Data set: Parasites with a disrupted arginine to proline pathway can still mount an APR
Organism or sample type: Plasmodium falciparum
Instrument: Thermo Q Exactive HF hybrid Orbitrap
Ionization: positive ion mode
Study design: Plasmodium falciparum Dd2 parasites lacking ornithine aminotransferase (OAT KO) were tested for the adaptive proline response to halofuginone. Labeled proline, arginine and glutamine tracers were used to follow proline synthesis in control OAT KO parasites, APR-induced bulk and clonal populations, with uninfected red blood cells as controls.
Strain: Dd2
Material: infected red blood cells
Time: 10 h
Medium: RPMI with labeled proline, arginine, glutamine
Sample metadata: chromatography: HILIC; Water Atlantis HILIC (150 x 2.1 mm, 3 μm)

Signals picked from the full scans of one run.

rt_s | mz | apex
45 | 74.096 | 2.3e7
45 | 124.087 | 7.3e6
47 | 74.096 | 2.2e7
47 | 102.128 | 2.1e7
48 | 102.128 | 2.1e7
48 | 74.096 | 1.9e7
49 | 124.087 | 7.7e6
49 | 102.128 | 2.0e7
49 | 74.096 | 1.9e7
50 | 124.087 | 9.6e6
52 | 74.096 | 1.8e7
53 | 102.128 | 1.8e7
53 | 74.096 | 1.6e7
53 | 102.128 | 1.8e7
53 | 74.096 | 1.6e7
54 | 124.087 | 9.8e6
54 | 74.096 | 1.4e7
55 | 102.128 | 1.7e7
55 | 102.128 | 1.6e7
55 | 74.096 | 1.4e7
55 | 124.087 | 1.0e7
56 | 102.128 | 1.6e7
57 | 74.096 | 1.4e7
58 | 102.128 | 1.5e7
59 | 74.096 | 1.3e7
61 | 102.128 | 1.4e7
61 | 124.087 | 1.2e7
62 | 102.128 | 1.4e7
62 | 74.096 | 1.1e7
62 | 198.185 | 5.1e6
64 | 74.096 | 1.0e7
65 | 124.087 | 1.4e7
65 | 102.128 | 1.2e7
67 | 102.128 | 1.2e7
68 | 102.128 | 1.2e7
69 | 124.087 | 1.5e7
69 | 74.096 | 8.2e6
69 | 296.045 | 6.1e6
69 | 198.185 | 5.2e6
70 | 102.128 | 1.1e7
70 | 214.089 | 1.9e7
71 | 124.087 | 1.6e7
71 | 74.096 | 7.0e6
71 | 102.128 | 1.0e7
73 | 124.087 | 1.7e7
73 | 198.185 | 5.4e6
74 | 74.096 | 5.5e6
74 | 198.185 | 5.6e6
75 | 102.128 | 9.0e6
75 | 74.096 | 5.5e6
75 | 102.128 | 9.0e6
76 | 74.096 | 5.4e6
76 | 102.128 | 8.3e6
77 | 102.128 | 8.3e6
77 | 74.096 | 4.5e6
78 | 124.087 | 1.9e7
79 | 102.128 | 7.2e6
80 | 124.087 | 2.0e7
82 | 198.185 | 6.2e6
82 | 196.170 | 4.6e6
83 | 100.076 | 4.3e6
84 | 102.128 | 5.2e6
87 | 124.087 | 2.2e7
87 | 196.169 | 4.4e6
90 | 124.087 | 2.2e7
91 | 196.170 | 4.5e6
92 | 124.087 | 2.3e7
92 | 214.089 | 1.8e7
92 | 198.185 | 6.1e6
92 | 196.170 | 4.6e6
93 | 124.087 | 2.3e7
93 | 198.185 | 5.7e6
94 | 196.170 | 4.3e6
94 | 124.087 | 2.2e7
96 | 214.089 | 1.7e7
104 | 124.087 | 1.7e7
104 | 515.338 | 4.8e6
105 | 463.331 | 1.5e8
105 | 462.323 | 2.2e7
105 | 391.283 | 6.2e6
105 | 479.280 | 5.4e6
105 | 421.284 | 1.3e8
105 | 654.331 | 7.2e6
105 | 198.185 | 4.6e6
106 | 420.276 | 1.7e7
106 | 420.331 | 5.5e6
107 | 379.237 | 3.2e7
108 | 365.221 | 8.1e7
108 | 124.087 | 2.1e7
108 | 375.181 | 5.3e6
109 | 364.214 | 7.0e6
109 | 124.087 | 2.2e7
110 | 685.622 | 1.3e7
110 | 351.206 | 1.0e7
110 | 323.175 | 3.2e7
111 | 369.351 | 3.2e7
111 | 309.159 | 6.2e6
111 | 198.185 | 4.5e6
113 | 393.285 | 9.1e6
115 | 124.087 | 1.9e7
116 | 701.617 | 3.9e7
116 | 124.087 | 2.2e7
116 | 648.628 | 7.6e6
116 | 124.087 | 1.9e7
118 | 119.086 | 5.8e6
119 | 399.250 | 7.4e6
119 | 665.655 | 4.6e6
119 | 416.214 | 5.7e7
119 | 119.086 | 2.7e7
119 | 281.138 | 1.1e7
119 | 135.080 | 6.8e6
119 | 437.192 | 5.1e6
120 | 198.185 | 5.3e6
120 | 415.210 | 2.1e8
120 | 432.237 | 1.1e8
120 | 460.269 | 2.2e7
120 | 338.341 | 6.0e6
122 | 198.185 | 5.6e6
123 | 265.003 | 6.5e7
123 | 124.087 | 2.4e7
123 | 196.170 | 4.6e6
124 | 279.019 | 8.6e6
124 | 265.003 | 7.9e7
124 | 446.217 | 7.2e6
124 | 429.190 | 6.7e6
124 | 158.154 | 5.0e6
125 | 124.087 | 2.4e7
125 | 158.154 | 1.7e7
126 | 681.649 | 2.1e7
127 | 198.185 | 8.1e6
127 | 300.289 | 6.6e6
127 | 448.232 | 5.1e6
127 | 163.133 | 4.2e6
127 | 355.063 | 3.7e7
127 | 228.196 | 6.3e6
127 | 328.320 | 4.4e6
128 | 214.089 | 2.1e7
128 | 186.222 | 8.0e6
130 | 214.089 | 2.7e7
130 | 186.222 | 8.1e6
131 | 124.087 | 1.4e7
132 | 124.087 | 1.6e7
134 | 198.185 | 5.2e6
136 | 198.185 | 5.2e6
137 | 124.087 | 2.1e7
137 | 198.185 | 5.3e6
142 | 124.087 | 2.4e7
143 | 124.087 | 2.4e7
144 | 124.087 | 2.5e7
145 | 198.185 | 5.8e6
145 | 124.087 | 2.6e7
147 | 124.087 | 2.7e7
147 | 198.185 | 5.9e6
150 | 124.087 | 2.7e7
151 | 228.196 | 4.7e6
153 | 198.185 | 9.3e6
153 | 124.087 | 2.2e7
154 | 124.087 | 2.4e7
156 | 124.087 | 2.4e7
160 | 124.087 | 2.4e7
160 | 198.185 | 5.7e6
161 | 198.185 | 5.1e6
162 | 124.087 | 2.4e7
163 | 198.185 | 5.1e6
164 | 616.175 | 3.0e7
164 | 669.179 | 2.2e7
164 | 652.152 | 5.0e6
166 | 198.185 | 5.6e6
166 | 124.087 | 2.4e7
167 | 198.185 | 5.4e6
168 | 214.089 | 2.2e7
169 | 124.087 | 2.5e7
169 | 198.185 | 5.5e6
170 | 198.185 | 5.2e6
171 | 214.089 | 1.7e7
173 | 124.087 | 2.5e7
173 | 198.185 | 5.4e6
174 | 198.185 | 5.6e6
175 | 214.089 | 1.6e7
176 | 355.063 | 8.5e6
177 | 124.087 | 2.5e7
177 | 198.185 | 5.4e6
181 | 198.185 | 5.5e6
181 | 124.087 | 2.5e7
182 | 267.097 | 4.5e6
182 | 186.221 | 4.4e6
183 | 198.185 | 5.5e6
184 | 124.087 | 2.5e7
185 | 267.097 | 5.0e6
185 | 267.097 | 5.1e6
186 | 124.087 | 2.4e7
186 | 186.222 | 4.3e6
188 | 214.089 | 1.8e7
189 | 198.185 | 5.2e6
189 | 124.087 | 2.4e7
189 | 186.221 | 4.5e6
191 | 124.087 | 2.2e7
194 | 198.185 | 4.4e6
198 | 652.152 | 1.3e7
199 | 616.175 | 8.4e7
199 | 669.179 | 5.4e7
199 | 614.180 | 5.2e6
200 | 124.087 | 1.7e7
200 | 124.087 | 1.9e7
201 | 214.089 | 2.1e7
201 | 124.087 | 1.8e7
202 | 124.087 | 1.9e7
202 | 198.185 | 4.3e6
203 | 651.145 | 6.7e6
206 | 124.087 | 2.1e7
206 | 124.087 | 2.2e7
206 | 198.185 | 4.6e6
209 | 198.185 | 4.7e6
209 | 124.087 | 2.0e7
211 | 198.185 | 4.7e6
212 | 186.222 | 4.5e6
212 | 124.087 | 1.5e7
214 | 114.091 | 1.2e7
214 | 198.185 | 4.8e6
215 | 114.091 | 1.9e7
215 | 186.222 | 5.6e6
216 | 124.087 | 9.6e6
217 | 114.091 | 2.7e7
218 | 114.091 | 3.0e7
218 | 114.091 | 3.4e7
218 | 124.087 | 1.0e7
220 | 186.221 | 6.3e6
221 | 114.091 | 3.6e7
221 | 114.091 | 4.0e7
222 | 124.087 | 1.5e7
222 | 198.185 | 5.3e6
223 | 214.089 | 1.7e7
223 | 114.091 | 3.5e7
223 | 124.087 | 1.8e7
224 | 198.185 | 5.0e6
225 | 186.221 | 7.2e6
225 | 114.091 | 3.7e7
226 | 124.087 | 1.9e7
228 | 124.087 | 2.2e7
228 | 198.185 | 5.3e6
228 | 214.089 | 2.0e7
228 | 114.091 | 1.8e7
229 | 114.091 | 1.2e7
229 | 198.185 | 5.3e6
232 | 123.055 | 4.3e6
232 | 124.087 | 2.2e7
232 | 186.222 | 9.1e6
232 | 198.185 | 5.1e6
234 | 124.087 | 2.1e7
234 | 124.087 | 2.2e7
236 | 124.087 | 2.0e7
237 | 123.055 | 7.2e6
238 | 198.185 | 4.9e6
239 | 214.089 | 1.9e7
239 | 124.087 | 2.1e7
240 | 186.221 | 1.1e7
240 | 198.185 | 5.1e6
240 | 123.055 | 7.0e6
241 | 124.087 | 2.0e7
244 | 124.087 | 2.0e7
249 | 124.087 | 2.0e7
250 | 198.185 | 4.9e6
252 | 124.087 | 1.9e7
254 | 198.185 | 4.7e6
259 | 124.087 | 1.8e7
259 | 124.087 | 1.8e7
263 | 124.087 | 1.7e7
264 | 650.181 | 4.5e6
264 | 198.185 | 4.5e6
266 | 186.222 | 3.0e7
266 | 298.096 | 6.4e6
266 | 198.185 | 4.7e6
267 | 124.087 | 1.7e7
268 | 214.089 | 3.1e7
269 | 124.087 | 1.6e7
269 | 186.221 | 3.4e7
270 | 186.221 | 3.6e7
273 | 214.089 | 3.4e7
273 | 124.087 | 1.5e7
274 | 186.221 | 4.0e7
274 | 288.289 | 4.6e6
274 | 124.087 | 1.5e7
275 | 186.221 | 4.5e7
277 | 186.221 | 5.8e7
278 | 198.185 | 4.8e6
278 | 124.087 | 1.3e7
279 | 214.089 | 3.8e7
280 | 186.221 | 5.7e7
280 | 288.289 | 9.2e6
280 | 198.185 | 4.5e6
282 | 198.185 | 4.5e6
282 | 124.087 | 1.0e7
283 | 186.221 | 7.0e7
284 | 186.221 | 8.1e7
284 | 603.534 | 6.3e6
286 | 187.225 | 9.5e6
286 | 124.087 | 8.4e6
287 | 198.185 | 4.4e6
287 | 124.087 | 8.0e6
288 | 124.087 | 7.4e6
288 | 360.362 | 6.3e6
289 | 214.089 | 3.9e7
289 | 255.279 | 6.8e6
289 | 130.159 | 4.8e6
290 | 332.330 | 6.0e7
290 | 198.185 | 4.6e6
290 | 130.159 | 4.6e6
291 | 304.299 | 9.1e7
293 | 186.221 | 2.0e8
293 | 346.310 | 6.5e6
295 | 316.320 | 1.2e7
295 | 124.087 | 5.9e6
295 | 130.159 | 7.7e6
297 | 288.289 | 4.4e7
299 | 214.089 | 3.0e7
299 | 130.159 | 1.3e7
299 | 124.087 | 5.1e6
301 | 137.046 | 8.4e7
301 | 137.046 | 8.4e7
302 | 137.046 | 8.1e7
303 | 186.221 | 7.5e6
303 | 137.046 | 8.5e7
306 | 137.046 | 2.5e7
308 | 124.087 | 4.4e6
309 | 124.087 | 6.1e6
311 | 124.087 | 6.4e6
314 | 603.534 | 3.1e7
314 | 601.518 | 1.7e7
314 | 605.550 | 1.1e7
314 | 599.503 | 7.1e6
314 | 792.573 | 5.7e6
314 | 577.518 | 3.2e7
314 | 575.503 | 1.1e7
314 | 766.557 | 5.3e6
316 | 214.089 | 2.0e7
316 | 137.046 | 4.8e6
319 | 198.185 | 4.8e6
319 | 124.087 | 4.7e6
323 | 198.185 | 4.9e6
325 | 214.089 | 3.1e7
327 | 198.185 | 5.4e6
328 | 198.185 | 5.2e6
329 | 198.185 | 5.5e6
330 | 214.089 | 3.2e7
333 | 198.185 | 5.1e6
334 | 752.557 | 1.2e7
334 | 750.541 | 4.9e6
335 | 152.057 | 3.4e7
335 | 152.056 | 3.1e7
336 | 198.185 | 5.1e6
336 | 724.526 | 5.1e6
337 | 766.536 | 7.3e6
337 | 768.552 | 7.2e6
338 | 214.089 | 2.8e7
338 | 152.057 | 1.8e7
339 | 740.522 | 1.4e7
339 | 198.185 | 4.6e6
339 | 738.506 | 5.6e6
340 | 152.057 | 8.3e6
340 | 198.185 | 4.6e6
340 | 744.553 | 1.4e7
341 | 742.537 | 9.0e6
341 | 746.569 | 6.9e6
341 | 214.089 | 2.7e7
342 | 718.536 | 3.0e7
343 | 716.521 | 1.4e7
344 | 714.506 | 6.8e6
345 | 690.505 | 5.6e6
345 | 198.185 | 4.7e6
346 | 214.089 | 2.6e7
348 | 198.185 | 5.2e6
352 | 198.185 | 5.5e6
352 | 316.320 | 4.8e6
356 | 198.185 | 5.5e6
356 | 288.289 | 2.6e7
357 | 130.159 | 8.5e6
358 | 198.185 | 5.7e6
359 | 130.159 | 3.5e7
360 | 214.089 | 3.2e7
360 | 187.225 | 5.7e6
360 | 130.159 | 3.7e7
361 | 186.222 | 5.3e7
362 | 198.185 | 5.7e6
363 | 316.320 | 4.4e6
364 | 130.159 | 6.6e6
366 | 112.051 | 1.0e7
366 | 244.092 | 7.4e6
366 | 112.051 | 9.8e6
366 | 288.289 | 1.9e7
366 | 487.178 | 5.4e6
367 | 112.051 | 8.8e6
367 | 198.185 | 5.7e6
371 | 130.159 | 4.6e6
372 | 130.159 | 5.5e6
372 | 130.159 | 5.9e6
373 | 112.051 | 9.7e6
373 | 198.185 | 5.3e6
374 | 112.051 | 1.1e7
374 | 198.185 | 5.5e6
374 | 130.159 | 5.8e6
